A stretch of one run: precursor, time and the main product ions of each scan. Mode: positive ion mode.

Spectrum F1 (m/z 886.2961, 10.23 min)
580.8292 5
581.8361 54
582.8387 5
612.8865 2
613.8924 27
614.8969 2
886.2989 100

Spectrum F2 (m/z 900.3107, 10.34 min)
594.8460 3
595.8526 30
596.8574 29
597.8638 10
601.5193 1
603.5340 1
611.8801 16
612.8858 16
613.8933 5
900.3141 100

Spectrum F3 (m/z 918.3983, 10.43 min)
611.8945 4
612.8872 27
613.8927 100
614.8982 31

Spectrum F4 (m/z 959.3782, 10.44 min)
59.0623 5
611.8831 6
611.9265 1
612.8846 14
613.8896 33
614.8956 12
649.8600 1
857.7123 1
899.2948 2
917.2767 1
918.2722 10
959.3837 100

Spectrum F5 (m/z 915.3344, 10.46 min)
609.8679 5
610.8748 49
611.8818 52
612.8873 33
613.8928 13
614.8962 2
915.3359 100

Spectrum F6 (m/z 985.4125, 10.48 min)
88.1126 8
848.5396 1
879.7549 1
908.6249 1
925.3083 11
925.5068 1
925.5476 6
925.9083 1
985.4109 100

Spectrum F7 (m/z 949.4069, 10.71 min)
611.8904 1
612.8867 18
613.8918 10
643.9338 2
644.9428 33
645.9490 16
646.9509 2
949.4050 100

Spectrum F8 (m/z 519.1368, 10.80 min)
73.0475 4
147.0641 15
149.0427 9
221.0833 8
265.0177 7
281.0509 100
283.0307 4
299.0616 24
324.9926 4
326.9645 29
341.0177 15
344.9778 6
355.0731 5
359.0289 6
415.0363 28
435.3335 6
458.8084 4
458.9263 4
458.9505 4
459.1984 6
503.1064 40
519.1381 68

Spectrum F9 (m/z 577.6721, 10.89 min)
133.0866 43
177.1164 100

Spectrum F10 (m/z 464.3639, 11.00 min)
74.0970 79
88.1112 5
102.1253 4
147.0626 4
171.1364 24
207.0333 12
223.0632 43
226.0412 4
285.9613 4
324.9889 9
341.0201 38
343.0208 49
359.0411 4
361.0403 5
362.9413 5
404.2961 5
405.0258 5
423.3370 5
429.0876 51
431.0851 33
447.1160 100
447.3172 5

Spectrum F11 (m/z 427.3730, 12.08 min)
57.0715 3
71.0851 4
88.1128 3
102.1270 4
105.0286 4
121.0996 8
139.1108 21
149.0169 3
185.1161 100
203.1271 22
262.9805 23
297.2413 12
315.2525 19
324.3265 5
341.1329 5
344.9835 31
356.8702 3
383.1778 5
427.3782 80

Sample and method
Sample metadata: material: lipid standards; run type: standard
Project: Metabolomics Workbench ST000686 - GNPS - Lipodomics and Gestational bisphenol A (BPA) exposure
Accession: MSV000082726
